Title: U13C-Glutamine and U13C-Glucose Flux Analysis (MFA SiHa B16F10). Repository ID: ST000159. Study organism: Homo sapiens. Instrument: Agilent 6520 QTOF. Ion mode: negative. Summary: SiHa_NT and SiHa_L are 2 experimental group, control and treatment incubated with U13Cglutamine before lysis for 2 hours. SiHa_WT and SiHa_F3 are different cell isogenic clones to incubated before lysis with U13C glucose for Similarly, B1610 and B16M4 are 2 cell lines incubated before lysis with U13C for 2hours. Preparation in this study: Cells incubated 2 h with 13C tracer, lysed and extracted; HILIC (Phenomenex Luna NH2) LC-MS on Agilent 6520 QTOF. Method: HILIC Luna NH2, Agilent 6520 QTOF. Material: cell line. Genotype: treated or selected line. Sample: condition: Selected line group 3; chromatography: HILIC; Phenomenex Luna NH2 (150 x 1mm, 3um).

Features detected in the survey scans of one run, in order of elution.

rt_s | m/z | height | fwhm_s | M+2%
1105 | 130.023 | 1.3e3 | 16 | -
1107 | 348.831 | 1.8e3 | 36 | -
1107 | 416.269 | 1.8e3 | 76 | -
1107 | 129.019 | 1.5e3 | 34 | -
1107 | 250.867 | 1.5e3 | 6 | -
1107 | 271.877 | 1.2e3 | 21 | -
1107 | 260.888 | 1.1e3 | 24 | -
1108 | 249.870 | 9.8e2 | 26 | -
1109 | 238.864 | 2.0e3 | 47 | -
1109 | 230.910 | 1.9e3 | 24 | -
1109 | 473.289 | 1.1e3 | 20 | -
1109 | 312.849 | 1.0e3 | 11 | -
1109 | 364.802 | 1.0e3 | 23 | -
1110 | 330.889 | 1.5e3 | 15 | -
1110 | 195.030 | 1.3e3 | 6 | -
1110 | 254.958 | 1.2e3 | 39 | -
1110 | 350.852 | 1.1e3 | 8 | -
1111 | 308.884 | 1.8e3 | 19 | -
1111 | 177.038 | 1.4e3 | 12 | -
1112 | 261.128 | 1.1e3 | 37 | -
1113 | 225.952 | 2.4e3 | 21 | -
1113 | 170.892 | 1.6e3 | 151 | -
1113 | 275.107 | 1.6e3 | 87 | -
1113 | 461.290 | 1.1e3 | 36 | -
1113 | 386.791 | 1.0e3 | 18 | -
1113 | 368.853 | 9.8e2 | 6 | -
1114 | 249.016 | 2.1e3 | 20 | -
1114 | 230.907 | 1.9e3 | 10 | -
1114 | 312.842 | 9.8e2 | 5 | -
1115 | 278.851 | 1.4e3 | 5 | -
1115 | 208.070 | 1.3e3 | 72 | -
1115 | 260.886 | 1.1e3 | 14 | -
1116 | 308.888 | 1.6e3 | 6 | -
1117 | 60.994 | 1.5e3 | 123 | -
1117 | 370.808 | 1.4e3 | 12 | -
1117 | 416.271 | 1.4e3 | 9 | -
1118 | 255.234 | 1.3e3 | 58 | -
1119 | 276.855 | 2.2e3 | 102 | -
1119 | 332.855 | 1.3e3 | 20 | -
1119 | 478.087 | 1.2e3 | 22 | -
1119 | 326.834 | 1.1e3 | 16 | -
1120 | 254.878 | 2.4e3 | 65 | -
1120 | 253.021 | 1.9e3 | 74 | -
1120 | 250.869 | 1.9e3 | 16 | -
1122 | 222.886 | 1.6e3 | 31 | -
1122 | 402.011 | 1.4e3 | 20 | -
1122 | 381.989 | 1.1e3 | 47 | -
1123 | 308.838 | 3.0e3 | 10 | -
1123 | 313.995 | 2.8e3 | 32 | -
1123 | 219.562 | 1.7e3 | 22 | -
1123 | 350.851 | 1.2e3 | 7 | -
1123 | 351.949 | 1.1e3 | 14 | -
1123 | 304.172 | 1.1e3 | 17 | -
1124 | 216.019 | 1.3e3 | 30 | -
1124 | 152.934 | 1.0e3 | 26 | -
1126 | 196.993 | 1.5e3 | 85 | -
1126 | 352.852 | 1.1e3 | 15 | -
1126 | 392.791 | 1.1e3 | 63 | -
1126 | 278.853 | 1.1e3 | 8 | -
1127 | 214.908 | 1.6e3 | 7 | -
1127 | 252.851 | 1.3e3 | 25 | -
1127 | 249.870 | 1.0e3 | 23 | -
1128 | 285.098 | 1.4e3 | 108 | -
1128 | 220.064 | 9.8e2 | 37 | -
1129 | 292.880 | 3.5e3 | 20 | -
1130 | 196.907 | 2.5e3 | 10 | -
1130 | 238.863 | 2.1e3 | 91 | -
1130 | 134.934 | 1.7e3 | 67 | -
1130 | 134.970 | 1.2e3 | 32 | -
1131 | 192.953 | 3.1e3 | 83 | -
1131 | 358.801 | 1.8e3 | 103 | -
1131 | 294.880 | 1.4e3 | 12 | -
1131 | 294.827 | 1.3e3 | 12 | -
1131 | 351.952 | 1.2e3 | 29 | -
1131 | 114.979 | 1.1e3 | 22 | -
1132 | 433.295 | 2.4e3 | 140 | -
1132 | 308.881 | 1.6e3 | 13 | -
1132 | 278.852 | 1.3e3 | 50 | -
1132 | 177.039 | 1.3e3 | 43 | -
1132 | 408.013 | 1.2e3 | 21 | -
1132 | 152.932 | 1.1e3 | 13 | -
1133 | 249.016 | 2.0e3 | 18 | -
1133 | 392.796 | 1.0e3 | 20 | -
1134 | 402.996 | 2.5e3 | 21 | -
1136 | 252.856 | 1.3e3 | 12 | -
1136 | 408.008 | 1.2e3 | 17 | -
1136 | 368.801 | 1.1e3 | 11 | -
1137 | 308.885 | 2.0e3 | 6 | -
1138 | 176.924 | 1.4e3 | 23 | -
1139 | 448.002 | 2.0e3 | 18 | -
1139 | 192.068 | 1.7e3 | 7 | -
1139 | 332.856 | 1.3e3 | 17 | -
1140 | 134.048 | 1.3e3 | 18 | -
1141 | 222.889 | 1.0e3 | 8 | -
1143 | 285.046 | 1.2e3 | 76 | -
1143 | 152.935 | 1.0e3 | 12 | -
1144 | 94.981 | 3.2e3 | 234 | -
1144 | 249.020 | 2.1e3 | 11 | -
1144 | 235.181 | 1.4e3 | 130 | -
1145 | 368.801 | 9.9e2 | 12 | -
1146 | 468.994 | 1.3e3 | 24 | -
1146 | 346.053 | 1.2e3 | 29 | -
1146 | 501.933 | 1.1e3 | 21 | -
1148 | 254.879 | 2.1e3 | 17 | -
1148 | 214.908 | 1.8e3 | 18 | -
1148 | 352.854 | 1.3e3 | 14 | -
1148 | 374.774 | 1.2e3 | 51 | -
1148 | 195.031 | 1.0e3 | 32 | -
1149 | 193.052 | 1.1e3 | 14 | -
1149 | 304.168 | 1.0e3 | 45 | -
1149 | 312.844 | 9.9e2 | 11 | -
1149 | 473.288 | 9.9e2 | 46 | -
1150 | 386.793 | 1.2e3 | 5 | -
1151 | 459.308 | 1.2e3 | 99 | -
1151 | 254.958 | 1.0e3 | 14 | -
1152 | 156.988 | 2.7e3 | 147 | -
1152 | 222.884 | 1.2e3 | 8 | -
1153 | 330.895 | 1.7e3 | 12 | -
1153 | 250.871 | 1.5e3 | 9 | -
1153 | 352.846 | 1.4e3 | 10 | -
1153 | 271.099 | 1.2e3 | 43 | -
1153 | 134.971 | 1.2e3 | 38 | -
1154 | 146.029 | 1.1e3 | 75 | -
1155 | 174.059 | 2.0e3 | 168 | -
1155 | 328.832 | 1.0e3 | 19 | -
1156 | 263.015 | 1.3e3 | 9 | -
1156 | 390.253 | 1.1e3 | 41 | -
1157 | 270.929 | 3.1e3 | 60 | -
1157 | 249.016 | 2.2e3 | 49 | -
1157 | 447.275 | 1.5e3 | 86 | -
1157 | 432.264 | 1.2e3 | 78 | -
1158 | 233.045 | 1.0e3 | 9 | -
1159 | 308.882 | 1.8e3 | 26 | -
1160 | 250.869 | 1.8e3 | 37 | -
1160 | 261.126 | 9.7e2 | 30 | -
1161 | 212.911 | 3.5e3 | 347 | -
1161 | 310.896 | 2.3e3 | 15 | -
1161 | 193.051 | 1.1e3 | 7 | -
1163 | 370.864 | 1.3e3 | 11 | -
1163 | 408.779 | 9.8e2 | 7 | -
1164 | 150.944 | 2.7e3 | 95 | -
1164 | 344.032 | 2.0e3 | 32 | -
1164 | 230.907 | 1.7e3 | 9 | -
1164 | 350.849 | 1.3e3 | 12 | -
1166 | 332.857 | 1.3e3 | 21 | -
1167 | 358.804 | 1.3e3 | 11 | -
1168 | 190.900 | 2.7e3 | 177 | -
1169 | 449.290 | 1.7e3 | 204 | -
1169 | 176.923 | 1.5e3 | 9 | -
1170 | 348.831 | 2.1e3 | 51 | -
1170 | 312.839 | 1.1e3 | 14 | -
1171 | 404.558 | 1.3e3 | 21 | -
1171 | 177.039 | 1.3e3 | 23 | -
1171 | 235.181 | 1.1e3 | 90 | -
1173 | 416.269 | 2.0e3 | 70 | -
1173 | 254.958 | 1.2e3 | 7 | -
1173 | 404.056 | 1.1e3 | 15 | -
1174 | 211.913 | 1.5e3 | 135 | -
1175 | 134.935 | 1.6e3 | 59 | -
1175 | 253.023 | 1.6e3 | 9 | -
1175 | 386.789 | 1.2e3 | 44 | -
1175 | 155.060 | 1.1e3 | 55 | -
1176 | 344.026 | 2.4e3 | 29 | -
1176 | 247.038 | 1.9e3 | 29 | -
1176 | 403.557 | 1.8e3 | 13 | -
1176 | 330.884 | 1.7e3 | 8 | -
1176 | 308.882 | 1.7e3 | 7 | -
1177 | 214.909 | 2.3e3 | 23 | -
1177 | 358.799 | 1.5e3 | 19 | -
1178 | 341.999 | 1.6e3 | 21 | -
1178 | 312.842 | 9.8e2 | 10 | -
1179 | 263.018 | 1.3e3 | 12 | -
1179 | 235.179 | 1.1e3 | 11 | -
1180 | 366.992 | 1.9e3 | 25 | -
1180 | 196.992 | 1.3e3 | 17 | -
1180 | 381.977 | 9.9e2 | 25 | -
1180 | 364.802 | 9.7e2 | 27 | -
1181 | 156.988 | 2.1e3 | 37 | -
1181 | 254.880 | 2.1e3 | 27 | -
1181 | 249.020 | 1.8e3 | 16 | -
1181 | 274.883 | 1.4e3 | 7 | -
1182 | 338.989 | 1.8e3 | 19 | -
1183 | 230.909 | 1.6e3 | 45 | -
1183 | 368.800 | 1.0e3 | 8 | -
1184 | 313.994 | 1.6e3 | 21 | -
1184 | 379.954 | 1.0e3 | 17 | -
1185 | 308.836 | 3.5e3 | 262 | -
1185 | 176.925 | 1.6e3 | 25 | -
1185 | 308.882 | 1.4e3 | 9 | -
1185 | 351.949 | 1.1e3 | 18 | -
1187 | 433.297 | 2.2e3 | 10 | -
1187 | 330.893 | 2.0e3 | 11 | -
1187 | 156.984 | 1.9e3 | 8 | -
1187 | 146.028 | 1.2e3 | 16 | -
1187 | 447.030 | 1.2e3 | 25 | -
1187 | 120.036 | 9.8e2 | 70 | -
1188 | 270.928 | 3.0e3 | 20 | -
1188 | 442.016 | 2.0e3 | 23 | -
1188 | 214.912 | 2.0e3 | 8 | -
1188 | 275.109 | 1.3e3 | 11 | -
